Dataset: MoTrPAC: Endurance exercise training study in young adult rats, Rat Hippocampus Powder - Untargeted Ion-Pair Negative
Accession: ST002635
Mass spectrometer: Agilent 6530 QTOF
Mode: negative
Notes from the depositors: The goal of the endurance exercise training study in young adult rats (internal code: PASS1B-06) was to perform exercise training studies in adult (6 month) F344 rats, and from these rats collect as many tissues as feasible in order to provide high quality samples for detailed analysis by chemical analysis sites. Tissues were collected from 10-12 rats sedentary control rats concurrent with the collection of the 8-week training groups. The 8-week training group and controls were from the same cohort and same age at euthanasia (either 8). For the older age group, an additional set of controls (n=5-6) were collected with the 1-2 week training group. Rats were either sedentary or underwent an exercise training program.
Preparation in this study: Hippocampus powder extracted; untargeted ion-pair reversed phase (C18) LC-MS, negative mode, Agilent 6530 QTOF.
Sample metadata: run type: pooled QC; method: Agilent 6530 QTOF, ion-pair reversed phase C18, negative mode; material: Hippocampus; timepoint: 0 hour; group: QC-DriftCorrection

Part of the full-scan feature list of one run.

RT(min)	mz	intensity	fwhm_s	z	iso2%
4.34	100.933	3.5e3	8	-	-
4.34	415.122	2.3e3	7	-	-
4.34	622.001	1.8e3	11	-	-
4.34	113.926	1.1e3	6	-	-
4.34	604.081	1.1e3	4	-	-
4.36	125.965	3.5e3	7	-	-
4.36	317.980	2.1e3	10	-	-
4.36	601.072	1.9e3	7	1	-
4.36	698.214	1.6e3	6	-	-
4.36	639.973	1.6e3	10	1	34
4.36	88.040	1.3e3	4	-	-
4.36	117.927	1.2e3	7	-	-
4.37	318.986	2.0e3	9	-	-
4.37	636.966	1.5e3	8	1	-
4.37	472.999	1.4e3	11	1	-
4.39	436.052	4.2e3	10	-	-
4.39	320.988	2.8e3	7	1	40
4.39	133.923	1.4e3	8	-	-
4.39	637.968	1.1e3	6	-	-
4.44	442.068	1.1e3	14	-	-
4.49	1122.958	4.3e3	4	-	-
4.49	966.000	3.6e3	4	-	-
4.49	1053.030	2.7e3	5	-	-
4.49	1155.973	2.4e3	5	-	-
4.49	1023.979	1.6e3	3	-	-
4.52	183.015	1.6e3	5	-	-
4.52	216.854	1.2e3	19	-	-
4.52	498.173	1.1e3	11	-	-
4.57	365.136	1.9e3	11	-	-
4.64	529.925	1.1e3	10	-	-
4.71	141.017	1.5e3	36	-	-
4.72	442.083	2.5e3	6	-	-
4.72	164.072	1.1e3	7	-	-
4.72	509.122	1.1e3	7	-	-
4.74	337.026	1.5e3	14	-	-
4.74	445.093	1.2e3	5	-	-
4.74	527.095	1.0e3	6	-	-
4.76	118.925	3.0e3	22	-	-
4.76	199.851	1.5e3	55	-	-
4.76	351.133	1.5e3	5	-	-
4.77	255.232	1.0e3	12	-	-
4.79	609.099	1.1e3	7	-	-
4.81	132.923	1.2e3	12	-	-
4.89	529.925	1.4e3	21	-	-
4.94	255.233	1.3e3	20	-	-
4.94	620.137	1.2e3	11	-	-
4.97	548.124	4.3e3	11	-	-
4.97	634.155	1.4e3	15	-	-
4.99	569.103	4.7e3	11	1	-
5.01	660.053	1.5e3	12	-	-
5.01	601.040	1.4e3	15	-	-
5.02	428.026	4.5e3	14	1	-
5.02	975.207	3.7e3	10	1	-
5.02	603.041	1.8e3	13	-	-
5.02	997.191	1.7e3	11	-	-
5.02	383.114	1.4e3	10	-	-
5.02	549.128	1.2e3	16	-	-
5.04	102.976	1.3e3	21	-	-
5.04	1013.150	1.3e3	4	-	-
5.06	645.089	2.2e3	11	-	-
5.06	132.924	1.3e3	29	-	-
5.09	236.972	1.5e3	8	-	-
5.09	462.923	1.2e3	9	-	-
5.12	99.926	1.7e3	18	-	-
5.14	531.980	1.1e3	11	-	-
5.16	217.003	1.8e3	39	-	-
5.17	130.944	2.3e3	50	-	-
5.19	291.989	1.8e3	22	-	-
5.19	201.957	1.5e3	22	-	-
5.19	429.950	1.2e3	22	-	-
5.21	134.895	1.4e3	25	-	-
5.21	474.968	1.1e3	27	-	-
5.21	511.949	1.0e3	17	-	-
5.22	159.940	1.8e3	55	-	-
5.26	455.994	1.1e3	23	-	-
5.27	365.919	1.8e3	17	-	-
5.27	429.947	1.7e3	13	-	-
5.27	560.995	1.3e3	10	-	-
5.27	392.965	1.1e3	26	-	-
5.31	557.987	2.0e3	7	-	-
5.31	234.976	1.4e3	25	-	-
5.31	447.922	1.2e3	39	-	-
5.31	549.041	1.0e3	7	-	-
5.32	467.035	2.8e3	10	-	-
5.32	543.020	2.2e3	13	-	-
5.32	913.094	1.6e3	9	-	-
5.34	891.113	5.0e3	8	1	-
5.34	558.992	2.3e3	11	-	-
5.34	944.029	1.3e3	8	1	-
5.34	216.854	1.1e3	11	-	-
5.34	638.878	1.1e3	12	-	-
5.36	544.978	2.5e3	11	1	-
5.36	529.926	1.6e3	21	1	-
5.36	605.909	1.3e3	36	-	-
5.37	504.934	1.6e3	26	-	-
5.37	234.975	1.4e3	12	-	-
5.39	779.118	1.6e3	5	-	-
5.39	593.950	1.0e3	12	-	-
5.41	333.059	3.7e3	7	-	-
5.41	432.983	1.0e3	4	-	-
